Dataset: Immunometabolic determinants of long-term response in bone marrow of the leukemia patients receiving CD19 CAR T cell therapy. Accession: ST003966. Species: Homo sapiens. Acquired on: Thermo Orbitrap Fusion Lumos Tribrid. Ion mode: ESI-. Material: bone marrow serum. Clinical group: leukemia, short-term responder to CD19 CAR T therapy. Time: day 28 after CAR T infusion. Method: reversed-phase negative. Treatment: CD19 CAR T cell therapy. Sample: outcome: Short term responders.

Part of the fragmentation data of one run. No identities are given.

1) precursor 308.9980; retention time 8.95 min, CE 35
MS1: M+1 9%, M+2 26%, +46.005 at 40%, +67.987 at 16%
[
68.995: 11%
90.985: 7%
92.995: 17%
106.042: 7%
112.985: 7%
116.995: 14%
122.037: 5%
132.990: 7%
142.992: 6%
152.996: 10%
154.992: 15%
161.096: 16%
162.104: 6%
170.987: 5%
179.107: 29%
180.078: 10%
182.987: 6%
200.996: 7%
202.992: 7%
204.988: 100%
224.995: 17%
228.990: 5%
]

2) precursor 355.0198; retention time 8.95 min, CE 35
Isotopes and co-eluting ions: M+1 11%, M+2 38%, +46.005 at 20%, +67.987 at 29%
[
68.995: 11%
92.995: 19%
108.990: 10%
112.985: 10%
116.995: 13%
128.996: 9%
132.990: 11%
140.995: 18%
154.992: 10%
161.002: 9%
178.992: 16%
190.992: 78%
204.989: 12%
206.987: 14%
210.998: 100%
226.993: 10%
228.989: 13%
231.005: 58%
246.999: 10%
251.011: 16%
266.986: 11%
274.994: 9%
]

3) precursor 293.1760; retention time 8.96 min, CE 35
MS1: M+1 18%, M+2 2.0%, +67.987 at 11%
[
59.014: 2%
71.014: 19%
92.995: 3%
116.995: 3%
177.092: 7%
192.115: 10%
205.123: 6%
218.094: 2%
220.146: 54%
221.154: 100%
222.158: 2%
236.105: 45%
293.175: 3%
]

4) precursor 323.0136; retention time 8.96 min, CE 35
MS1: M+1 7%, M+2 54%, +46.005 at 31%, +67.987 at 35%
[
68.995: 16%
92.995: 36%
102.933: 12%
108.990: 8%
116.995: 21%
128.995: 16%
146.961: 11%
154.992: 19%
166.992: 17%
178.992: 100%
194.987: 11%
197.003: 8%
198.998: 78%
214.992: 13%
216.988: 29%
219.004: 45%
222.982: 8%
234.999: 8%
239.010: 8%
242.987: 11%
262.993: 10%
282.980: 12%
]

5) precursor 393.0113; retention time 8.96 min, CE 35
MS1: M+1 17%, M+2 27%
[
79.957: 7%
112.985: 3%
158.037: 100%
159.044: 9%
237.993: 29%
239.001: 6%
]

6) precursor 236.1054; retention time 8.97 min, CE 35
[
44.998: 10%
56.943: 5%
57.951: 15%
58.958: 16%
87.925: 2%
88.933: 3%
92.995: 3%
100.933: 3%
101.940: 100%
102.948: 28%
104.995: 2%
145.930: 19%
146.938: 4%
148.052: 8%
177.091: 21%
192.115: 11%
236.104: 12%
]

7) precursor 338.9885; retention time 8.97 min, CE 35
[
68.995: 27%
92.995: 58%
102.948: 26%
104.995: 19%
108.990: 23%
112.985: 28%
116.995: 100%
132.990: 23%
152.996: 22%
154.992: 42%
166.992: 31%
170.987: 33%
182.987: 48%
183.011: 25%
186.998: 19%
190.992: 19%
194.987: 19%
202.992: 26%
204.988: 38%
214.993: 29%
232.983: 25%
278.987: 19%
]

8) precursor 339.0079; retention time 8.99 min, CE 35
[
68.995: 38%
92.995: 97%
96.960: 25%
108.990: 34%
116.995: 100%
128.996: 29%
142.992: 24%
154.992: 69%
166.992: 33%
170.987: 41%
182.987: 50%
183.011: 37%
185.002: 24%
186.998: 30%
190.992: 28%
194.987: 26%
202.992: 26%
204.988: 31%
214.993: 42%
230.986: 27%
232.983: 32%
238.992: 28%
]

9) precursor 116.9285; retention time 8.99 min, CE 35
[
99.925: 100%
116.928: 59%
]

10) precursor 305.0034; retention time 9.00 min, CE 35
[
68.995: 19%
92.995: 27%
104.995: 26%
108.990: 24%
116.995: 24%
128.995: 22%
130.992: 14%
140.995: 24%
154.992: 99%
161.001: 26%
166.992: 13%
176.995: 12%
178.992: 100%
181.007: 29%
192.989: 18%
194.986: 12%
201.013: 12%
216.988: 84%
220.984: 22%
244.983: 69%
264.989: 33%
284.996: 11%
]

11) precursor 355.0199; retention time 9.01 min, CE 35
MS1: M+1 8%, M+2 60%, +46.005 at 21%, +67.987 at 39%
[
68.995: 14%
92.995: 17%
108.990: 14%
112.985: 15%
116.995: 14%
128.996: 11%
132.990: 10%
140.995: 23%
154.992: 20%
178.992: 19%
190.992: 80%
204.989: 12%
206.987: 14%
210.998: 100%
226.993: 13%
228.989: 22%
231.005: 71%
246.999: 10%
251.011: 22%
266.986: 14%
274.995: 14%
294.982: 12%
]

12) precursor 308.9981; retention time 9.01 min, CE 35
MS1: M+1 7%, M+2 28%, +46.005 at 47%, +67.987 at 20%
[
68.995: 10%
80.965: 9%
90.985: 19%
92.995: 16%
104.995: 8%
116.995: 12%
128.995: 6%
142.992: 5%
152.083: 11%
152.996: 5%
154.992: 15%
173.002: 5%
182.987: 5%
192.989: 5%
200.996: 6%
202.992: 5%
204.988: 100%
209.153: 7%
224.995: 22%
228.989: 6%
240.989: 8%
268.984: 7%
]

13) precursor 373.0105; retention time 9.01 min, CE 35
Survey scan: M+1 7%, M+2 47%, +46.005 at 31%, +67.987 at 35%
[
68.995: 26%
92.995: 23%
112.985: 26%
116.928: 13%
116.995: 23%
128.996: 23%
140.995: 18%
146.987: 13%
170.987: 21%
178.992: 41%
198.998: 18%
206.987: 24%
216.989: 23%
226.993: 19%
228.988: 100%
244.983: 22%
248.995: 63%
264.989: 18%
266.985: 14%
269.001: 31%
272.978: 18%
292.985: 14%
]

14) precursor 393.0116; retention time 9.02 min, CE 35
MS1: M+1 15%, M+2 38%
[
68.995: 3%
79.957: 7%
112.985: 5%
158.037: 100%
159.044: 8%
237.993: 31%
239.001: 7%
]

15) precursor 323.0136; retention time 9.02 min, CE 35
[
68.995: 19%
78.959: 35%
92.995: 52%
96.969: 10%
102.933: 12%
104.995: 10%
108.990: 17%
116.995: 27%
128.995: 13%
146.960: 12%
154.992: 20%
166.992: 40%
178.992: 100%
198.998: 73%
214.992: 16%
216.988: 71%
219.004: 45%
234.998: 11%
242.987: 13%
254.986: 14%
262.993: 13%
282.980: 37%
]

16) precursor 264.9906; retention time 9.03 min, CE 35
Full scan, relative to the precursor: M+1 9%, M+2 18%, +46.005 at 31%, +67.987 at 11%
[
68.995: 65%
78.959: 9%
92.995: 13%
96.959: 21%
99.925: 9%
108.990: 17%
112.985: 36%
116.995: 26%
128.995: 34%
132.990: 10%
156.990: 10%
166.992: 11%
176.996: 17%
178.992: 66%
185.001: 10%
197.002: 10%
216.988: 100%
224.997: 9%
233.193: 8%
244.983: 34%
255.001: 9%
264.989: 56%
]

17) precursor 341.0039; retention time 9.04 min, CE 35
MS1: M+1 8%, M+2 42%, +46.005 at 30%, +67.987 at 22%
[
68.995: 14%
92.995: 26%
102.933: 14%
104.995: 8%
112.985: 11%
116.995: 21%
128.996: 14%
130.992: 10%
132.990: 8%
142.992: 9%
152.996: 8%
164.996: 10%
166.992: 16%
170.987: 12%
185.001: 8%
194.987: 9%
204.988: 9%
214.993: 8%
216.988: 100%
236.995: 47%
252.989: 12%
280.984: 9%
]

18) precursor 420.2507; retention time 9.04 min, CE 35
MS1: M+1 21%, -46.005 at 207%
[
68.995: 20%
92.995: 8%
94.994: 19%
112.985: 27%
116.928: 9%
116.995: 8%
128.996: 9%
144.991: 7%
146.987: 9%
170.987: 10%
178.992: 7%
196.894: 8%
216.989: 7%
228.989: 18%
233.002: 8%
248.995: 7%
256.984: 11%
266.985: 8%
276.989: 7%
292.983: 8%
374.244: 100%
375.247: 9%
]

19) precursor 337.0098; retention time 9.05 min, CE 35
[
68.995: 38%
78.959: 48%
92.995: 63%
96.969: 100%
108.990: 41%
116.995: 88%
152.995: 37%
154.992: 49%
166.992: 75%
173.001: 70%
186.999: 27%
190.992: 50%
193.007: 88%
202.992: 27%
204.988: 55%
213.013: 67%
228.988: 90%
232.983: 61%
248.995: 40%
256.983: 81%
276.989: 27%
296.996: 36%
]

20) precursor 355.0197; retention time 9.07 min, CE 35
[
92.995: 16%
108.990: 24%
116.995: 20%
132.990: 17%
140.995: 19%
154.992: 36%
170.987: 21%
178.992: 26%
190.992: 82%
198.981: 15%
198.998: 15%
204.989: 23%
210.998: 100%
216.988: 23%
218.987: 18%
226.993: 16%
228.989: 34%
231.004: 87%
244.983: 17%
251.010: 19%
266.985: 33%
294.980: 20%
]

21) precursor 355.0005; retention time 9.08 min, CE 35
[
92.995: 17%
108.990: 23%
112.985: 11%
116.995: 15%
140.995: 18%
154.992: 17%
170.987: 10%
178.992: 18%
190.992: 72%
198.998: 11%
204.989: 17%
210.998: 100%
216.989: 15%
218.987: 11%
228.988: 30%
231.004: 64%
244.983: 13%
251.010: 21%
254.988: 12%
266.986: 23%
274.993: 14%
294.980: 13%
]

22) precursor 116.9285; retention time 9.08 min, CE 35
[
99.925: 100%
116.928: 57%
]

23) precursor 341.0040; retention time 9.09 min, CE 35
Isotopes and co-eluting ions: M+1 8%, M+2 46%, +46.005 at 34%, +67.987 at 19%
[
68.995: 12%
92.995: 21%
102.933: 17%
108.990: 7%
112.985: 8%
116.995: 16%
128.996: 10%
132.990: 9%
152.996: 8%
164.996: 5%
166.992: 18%
170.987: 8%
186.999: 7%
204.989: 8%
212.997: 5%
216.989: 100%
232.984: 6%
236.995: 42%
252.990: 10%
254.986: 9%
280.984: 6%
281.003: 6%
]

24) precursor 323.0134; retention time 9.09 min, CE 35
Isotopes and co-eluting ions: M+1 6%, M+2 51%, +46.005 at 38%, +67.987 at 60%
[
68.995: 13%
78.959: 14%
92.995: 49%
102.933: 14%
108.990: 14%
116.995: 47%
128.995: 14%
140.995: 11%
146.960: 23%
154.992: 21%
166.992: 26%
174.955: 16%
178.992: 100%
192.989: 16%
198.998: 79%
214.992: 20%
216.988: 70%
219.004: 51%
242.987: 13%
254.985: 17%
262.993: 16%
282.980: 27%
]

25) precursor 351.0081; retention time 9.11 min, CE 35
[
92.995: 23%
108.990: 24%
116.995: 27%
128.995: 27%
132.990: 18%
140.995: 52%
154.992: 31%
166.992: 33%
170.987: 17%
178.992: 100%
187.017: 20%
194.987: 31%
198.998: 31%
202.992: 16%
206.987: 80%
214.993: 24%
216.988: 36%
226.993: 78%
244.983: 32%
246.999: 60%
250.993: 18%
266.986: 16%
]

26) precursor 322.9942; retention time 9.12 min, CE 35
[
68.995: 13%
92.995: 41%
102.933: 14%
116.995: 67%
128.995: 13%
132.990: 9%
140.995: 9%
146.961: 15%
154.992: 15%
166.992: 21%
174.955: 13%
178.992: 100%
198.998: 55%
214.992: 18%
216.988: 77%
219.004: 36%
242.987: 13%
254.985: 12%
262.993: 16%
282.980: 21%
283.000: 11%
302.988: 9%
]

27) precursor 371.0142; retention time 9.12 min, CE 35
[
68.995: 39%
92.995: 84%
108.990: 45%
112.985: 36%
116.928: 35%
116.995: 58%
128.996: 63%
132.990: 37%
135.006: 49%
146.987: 40%
152.996: 74%
154.992: 50%
166.992: 62%
170.987: 48%
178.992: 76%
194.987: 54%
214.992: 61%
216.988: 100%
226.993: 39%
244.983: 66%
246.999: 37%
266.985: 45%
]

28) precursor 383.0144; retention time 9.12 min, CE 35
[
68.995: 31%
92.995: 43%
108.990: 45%
116.995: 44%
140.995: 28%
152.996: 28%
178.992: 41%
182.987: 31%
190.992: 83%
194.987: 29%
199.017: 29%
206.987: 28%
210.998: 54%
214.992: 29%
218.987: 79%
226.993: 32%
228.988: 48%
234.998: 32%
238.993: 100%
256.983: 47%
258.999: 45%
282.999: 32%
]

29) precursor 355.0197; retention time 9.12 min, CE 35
[
68.995: 19%
92.995: 24%
108.990: 40%
112.985: 17%
116.995: 21%
140.995: 19%
154.992: 22%
174.863: 13%
178.992: 20%
190.992: 74%
192.989: 22%
198.998: 13%
204.988: 21%
210.998: 100%
226.992: 13%
228.989: 42%
231.004: 67%
251.010: 20%
254.988: 14%
266.985: 36%
294.980: 17%
314.987: 13%
]

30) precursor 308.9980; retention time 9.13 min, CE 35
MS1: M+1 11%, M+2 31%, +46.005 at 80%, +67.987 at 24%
[
68.995: 9%
92.995: 8%
96.960: 6%
99.008: 6%
108.990: 4%
116.996: 8%
128.996: 5%
132.990: 4%
154.992: 10%
173.002: 5%
180.989: 5%
192.988: 4%
200.996: 9%
202.993: 4%
204.989: 100%
209.154: 5%
224.995: 22%
228.991: 4%
229.008: 5%
240.989: 9%
248.998: 4%
268.984: 9%
]

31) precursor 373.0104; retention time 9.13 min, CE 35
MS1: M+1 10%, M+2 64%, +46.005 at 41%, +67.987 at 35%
[
68.995: 18%
83.930: 15%
92.995: 25%
108.990: 17%
112.985: 18%
116.995: 18%
128.996: 18%
144.991: 16%
152.996: 16%
164.996: 13%
170.987: 13%
178.992: 29%
198.998: 15%
206.986: 17%
216.989: 21%
228.988: 100%
244.983: 17%
248.995: 74%
264.988: 17%
266.985: 16%
269.001: 24%
292.984: 16%
]

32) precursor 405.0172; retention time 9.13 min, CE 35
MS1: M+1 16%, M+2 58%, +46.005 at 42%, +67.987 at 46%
[
68.995: 24%
92.995: 28%
94.994: 20%
112.985: 34%
116.928: 18%
116.995: 18%
128.996: 18%
130.992: 19%
154.992: 19%
170.987: 21%
190.992: 17%
204.989: 18%
228.989: 21%
231.005: 18%
238.993: 20%
240.989: 100%
254.986: 18%
256.983: 23%
260.995: 55%
281.001: 45%
301.008: 19%
304.984: 17%
]

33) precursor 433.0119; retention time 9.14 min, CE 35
[
68.995: 4%
78.959: 31%
94.994: 4%
96.969: 3%
112.985: 7%
116.995: 3%
152.995: 100%
170.987: 3%
178.992: 2%
202.992: 3%
216.989: 3%
228.989: 3%
229.007: 6%
240.989: 6%
249.013: 5%
256.983: 3%
264.989: 3%
268.983: 6%
278.985: 3%
288.989: 5%
289.026: 3%
306.980: 3%
]

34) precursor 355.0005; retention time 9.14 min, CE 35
[
68.995: 14%
92.995: 20%
108.990: 24%
112.985: 15%
116.995: 15%
132.990: 12%
140.996: 15%
154.992: 24%
178.992: 23%
190.992: 77%
192.989: 19%
204.989: 17%
210.998: 100%
216.989: 19%
226.993: 14%
228.989: 37%
231.005: 59%
244.984: 15%
251.011: 22%
266.986: 36%
274.994: 15%
294.981: 13%
]

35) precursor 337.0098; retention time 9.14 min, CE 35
[
68.995: 32%
78.959: 50%
92.995: 59%
96.969: 79%
108.990: 36%
116.995: 100%
140.995: 31%
152.995: 28%
154.992: 66%
166.992: 67%
173.001: 62%
182.987: 29%
190.992: 33%
193.008: 78%
204.988: 61%
213.013: 42%
228.989: 81%
232.984: 65%
248.995: 46%
256.983: 48%
276.990: 54%
296.996: 31%
]

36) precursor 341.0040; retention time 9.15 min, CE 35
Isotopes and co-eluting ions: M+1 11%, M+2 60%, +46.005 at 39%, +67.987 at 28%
[
68.995: 12%
92.995: 22%
102.933: 21%
108.990: 10%
112.985: 9%
116.995: 15%
128.996: 9%
142.992: 7%
146.987: 8%
152.996: 7%
164.996: 7%
166.992: 17%
170.987: 12%
186.998: 8%
204.989: 11%
216.988: 100%
232.984: 9%
236.995: 46%
252.989: 13%
257.001: 7%
280.983: 7%
300.990: 9%
]

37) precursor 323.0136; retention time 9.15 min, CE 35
[
68.995: 19%
78.959: 73%
92.995: 55%
96.969: 31%
102.933: 18%
108.990: 14%
116.995: 39%
146.961: 31%
154.992: 27%
166.992: 30%
174.955: 23%
178.992: 100%
192.989: 14%
198.998: 77%
214.992: 23%
216.988: 74%
219.004: 51%
234.998: 16%
242.988: 14%
254.986: 27%
262.993: 16%
282.980: 39%
]

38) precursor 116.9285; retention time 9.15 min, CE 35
[
99.925: 100%
116.928: 57%
]

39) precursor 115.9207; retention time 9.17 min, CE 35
[
41.998: 4%
83.930: 3%
99.925: 100%
115.920: 53%
]

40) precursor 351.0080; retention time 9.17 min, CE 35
[
92.995: 33%
108.990: 33%
116.995: 41%
128.996: 20%
140.995: 48%
152.996: 20%
154.992: 30%
166.992: 26%
178.992: 100%
182.987: 26%
187.017: 23%
194.987: 21%
198.998: 34%
204.989: 25%
206.986: 87%
214.992: 23%
216.988: 49%
226.993: 86%
244.983: 34%
246.999: 50%
266.985: 19%
290.986: 21%
]

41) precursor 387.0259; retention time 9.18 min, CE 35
[
68.995: 16%
87.008: 12%
92.995: 20%
112.985: 20%
116.995: 15%
128.996: 12%
136.894: 24%
146.987: 12%
166.992: 13%
170.987: 12%
202.992: 49%
216.989: 28%
218.987: 11%
222.998: 100%
238.992: 14%
240.989: 22%
243.004: 70%
263.010: 33%
278.986: 14%
286.993: 13%
306.980: 13%
306.999: 12%
]

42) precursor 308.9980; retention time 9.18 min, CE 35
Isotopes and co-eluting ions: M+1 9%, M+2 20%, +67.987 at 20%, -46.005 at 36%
[
68.995: 9%
92.995: 7%
96.960: 5%
108.990: 8%
112.985: 7%
116.995: 11%
128.996: 5%
132.990: 5%
152.084: 5%
152.995: 4%
154.992: 13%
173.002: 5%
178.993: 4%
200.996: 6%
204.989: 100%
224.995: 26%
228.991: 4%
229.008: 4%
240.989: 7%
242.986: 4%
248.997: 5%
268.984: 9%
]

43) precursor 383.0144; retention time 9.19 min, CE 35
[
92.995: 33%
116.995: 37%
132.990: 39%
140.995: 34%
178.992: 50%
190.992: 74%
206.986: 30%
210.998: 74%
214.993: 41%
216.989: 40%
218.986: 93%
226.992: 31%
228.989: 58%
234.998: 33%
238.993: 100%
256.983: 40%
258.999: 66%
262.993: 30%
266.985: 36%
279.004: 31%
282.999: 30%
303.005: 34%
]

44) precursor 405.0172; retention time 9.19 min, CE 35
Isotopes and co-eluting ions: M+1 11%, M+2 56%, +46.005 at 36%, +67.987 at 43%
[
68.995: 24%
92.995: 24%
94.995: 15%
108.990: 21%
112.985: 36%
116.928: 15%
116.995: 15%
128.996: 20%
154.992: 18%
204.989: 16%
209.002: 15%
218.986: 14%
228.989: 20%
238.993: 17%
240.989: 100%
256.983: 22%
260.995: 76%
276.989: 17%
278.985: 16%
281.001: 35%
301.008: 16%
324.990: 17%
]

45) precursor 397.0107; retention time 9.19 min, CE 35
[
68.995: 24%
94.994: 7%
96.960: 100%
102.933: 29%
108.990: 8%
112.985: 32%
130.992: 54%
145.065: 10%
146.923: 18%
147.920: 9%
180.989: 10%
185.001: 8%
194.987: 12%
202.992: 8%
205.007: 9%
212.996: 9%
233.002: 17%
240.989: 10%
253.008: 11%
268.983: 16%
272.995: 7%
296.979: 7%
]

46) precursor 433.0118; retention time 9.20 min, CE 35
[
68.995: 3%
78.959: 31%
94.994: 3%
96.969: 3%
112.985: 5%
116.995: 3%
152.995: 100%
171.006: 4%
202.992: 3%
228.989: 3%
229.008: 6%
240.989: 8%
249.014: 6%
256.983: 5%
264.989: 4%
268.983: 6%
269.020: 3%
278.986: 4%
288.990: 5%
289.026: 3%
308.996: 3%
312.990: 3%
]

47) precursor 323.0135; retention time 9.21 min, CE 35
[
78.959: 100%
92.995: 4%
96.969: 46%
102.933: 2%
116.995: 2%
146.961: 3%
154.992: 3%
166.992: 2%
174.955: 2%
178.992: 10%
198.998: 8%
214.992: 2%
216.988: 5%
219.004: 5%
282.980: 3%
]

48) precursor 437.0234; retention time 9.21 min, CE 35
[
68.995: 49%
92.995: 33%
94.994: 40%
112.985: 75%
116.928: 43%
128.996: 31%
146.987: 35%
152.996: 58%
170.987: 36%
178.992: 37%
202.992: 40%
204.989: 32%
216.988: 52%
240.989: 56%
252.989: 99%
266.986: 41%
268.983: 41%
272.995: 100%
290.986: 33%
293.001: 61%
316.984: 32%
336.990: 34%
]

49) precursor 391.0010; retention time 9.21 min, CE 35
[
68.995: 52%
92.995: 67%
108.990: 53%
112.985: 56%
116.995: 78%
128.996: 45%
142.992: 46%
144.991: 35%
146.960: 36%
146.987: 52%
154.992: 50%
170.987: 65%
174.955: 67%
178.992: 52%
182.986: 40%
214.992: 39%
216.988: 100%
242.987: 35%
244.983: 59%
262.992: 40%
264.989: 41%
266.985: 98%
]

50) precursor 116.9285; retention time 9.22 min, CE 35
[
99.925: 100%
116.928: 59%
]

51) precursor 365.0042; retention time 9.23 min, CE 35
[
68.995: 39%
78.959: 88%
92.995: 31%
112.985: 54%
116.995: 55%
132.990: 29%
140.995: 26%
143.050: 92%
152.996: 30%
173.002: 44%
180.989: 26%
190.992: 38%
194.986: 28%
200.996: 58%
218.987: 30%
221.002: 100%
228.989: 41%
240.988: 31%
241.009: 41%
256.983: 37%
261.014: 27%
284.996: 26%
]

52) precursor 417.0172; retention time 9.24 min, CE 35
[
68.995: 71%
92.995: 66%
94.995: 43%
108.990: 42%
112.985: 74%
152.996: 58%
170.987: 77%
178.992: 45%
216.989: 69%
221.002: 46%
222.998: 46%
228.988: 52%
233.003: 45%
240.989: 79%
248.995: 46%
250.992: 47%
252.989: 100%
268.983: 97%
272.995: 99%
288.989: 46%
293.001: 53%
336.990: 49%
]

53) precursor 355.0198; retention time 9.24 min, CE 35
[
68.995: 14%
92.995: 19%
108.990: 13%
116.995: 18%
140.995: 22%
154.992: 18%
174.863: 13%
178.992: 24%
186.998: 13%
190.992: 74%
204.989: 25%
210.998: 100%
216.988: 12%
226.992: 14%
228.989: 42%
231.004: 61%
251.010: 18%
254.987: 13%
266.985: 33%
274.993: 14%
294.980: 22%
314.987: 17%
]

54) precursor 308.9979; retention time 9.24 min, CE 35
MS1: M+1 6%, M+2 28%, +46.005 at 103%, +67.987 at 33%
[
68.995: 9%
92.995: 11%
96.960: 8%
108.990: 5%
116.995: 12%
120.981: 4%
130.992: 4%
150.165: 5%
152.084: 6%
152.996: 7%
154.992: 13%
200.996: 4%
202.992: 7%
204.988: 100%
224.995: 19%
229.007: 4%
240.988: 13%
248.997: 4%
268.984: 8%
269.002: 4%
270.241: 4%
308.998: 7%
]

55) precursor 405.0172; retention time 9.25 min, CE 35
[
68.995: 21%
92.995: 24%
108.990: 14%
112.985: 27%
116.928: 18%
116.995: 15%
182.987: 14%
190.992: 16%
204.989: 19%
218.986: 15%
228.989: 18%
238.992: 15%
240.988: 100%
254.986: 20%
256.983: 14%
260.995: 57%
276.988: 16%
278.985: 18%
281.001: 35%
296.996: 14%
304.984: 16%
324.990: 16%
]

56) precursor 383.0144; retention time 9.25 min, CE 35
[
68.995: 41%
92.995: 28%
108.990: 36%
116.995: 41%
128.996: 29%
132.990: 36%
140.995: 36%
152.996: 31%
178.992: 39%
190.992: 87%
206.987: 31%
210.998: 56%
214.992: 31%
218.987: 76%
226.993: 35%
228.988: 54%
238.993: 100%
256.983: 35%
258.999: 45%
262.993: 28%
279.005: 35%
282.999: 35%
]

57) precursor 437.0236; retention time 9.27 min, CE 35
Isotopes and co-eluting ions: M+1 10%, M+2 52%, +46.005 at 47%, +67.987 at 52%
[
68.995: 46%
92.995: 34%
94.995: 31%
108.990: 37%
112.985: 80%
116.928: 36%
116.995: 35%
128.996: 34%
146.987: 31%
152.996: 61%
170.987: 37%
216.988: 48%
240.989: 47%
252.989: 89%
264.989: 33%
266.985: 38%
268.983: 41%
272.995: 100%
288.990: 34%
290.986: 39%
293.001: 56%
316.984: 30%
]

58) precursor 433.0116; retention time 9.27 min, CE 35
[
78.959: 30%
92.995: 3%
112.985: 5%
116.928: 3%
152.995: 100%
171.005: 4%
209.001: 3%
218.987: 3%
228.989: 5%
229.007: 7%
240.989: 8%
248.995: 3%
249.014: 5%
256.984: 5%
264.989: 5%
266.985: 3%
268.983: 6%
269.020: 3%
278.985: 4%
288.990: 5%
306.980: 3%
308.996: 3%
]

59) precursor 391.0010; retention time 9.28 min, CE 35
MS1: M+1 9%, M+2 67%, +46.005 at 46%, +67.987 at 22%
[
68.995: 46%
92.995: 55%
108.990: 33%
116.995: 44%
128.996: 44%
142.992: 32%
146.961: 28%
146.987: 36%
154.992: 44%
166.992: 28%
170.987: 43%
174.955: 35%
178.992: 47%
182.987: 32%
214.992: 28%
216.988: 88%
244.983: 41%
254.986: 29%
262.993: 29%
264.989: 32%
266.985: 100%
290.987: 27%
]

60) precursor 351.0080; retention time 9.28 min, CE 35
[
92.995: 30%
108.990: 29%
116.995: 42%
132.990: 22%
140.995: 58%
154.992: 25%
166.992: 31%
178.992: 100%
186.998: 24%
187.017: 30%
198.998: 44%
202.992: 18%
204.989: 20%
206.987: 77%
214.993: 21%
216.989: 36%
226.993: 75%
244.983: 41%
246.999: 41%
250.993: 22%
266.985: 17%
290.986: 19%
]

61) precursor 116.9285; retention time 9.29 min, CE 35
[
99.925: 100%
116.928: 59%
]

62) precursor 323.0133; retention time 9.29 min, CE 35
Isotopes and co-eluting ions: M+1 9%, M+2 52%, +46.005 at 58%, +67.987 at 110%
[
68.995: 9%
78.959: 100%
92.995: 16%
96.969: 43%
102.933: 12%
116.995: 15%
146.961: 16%
154.992: 9%
166.992: 13%
174.955: 12%
178.992: 42%
192.989: 10%
198.998: 34%
214.992: 17%
216.988: 18%
219.004: 26%
234.998: 10%
242.988: 7%
254.986: 6%
262.993: 7%
282.980: 11%
282.999: 10%
]

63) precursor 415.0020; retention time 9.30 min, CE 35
[
68.995: 54%
92.995: 46%
94.994: 40%
112.985: 67%
116.928: 37%
116.995: 43%
178.992: 41%
190.992: 39%
202.992: 55%
211.017: 38%
222.998: 91%
230.986: 61%
238.993: 53%
240.989: 85%
250.993: 100%
268.983: 81%
270.999: 88%
274.993: 39%
290.986: 48%
291.005: 42%
306.980: 46%
354.981: 36%
]
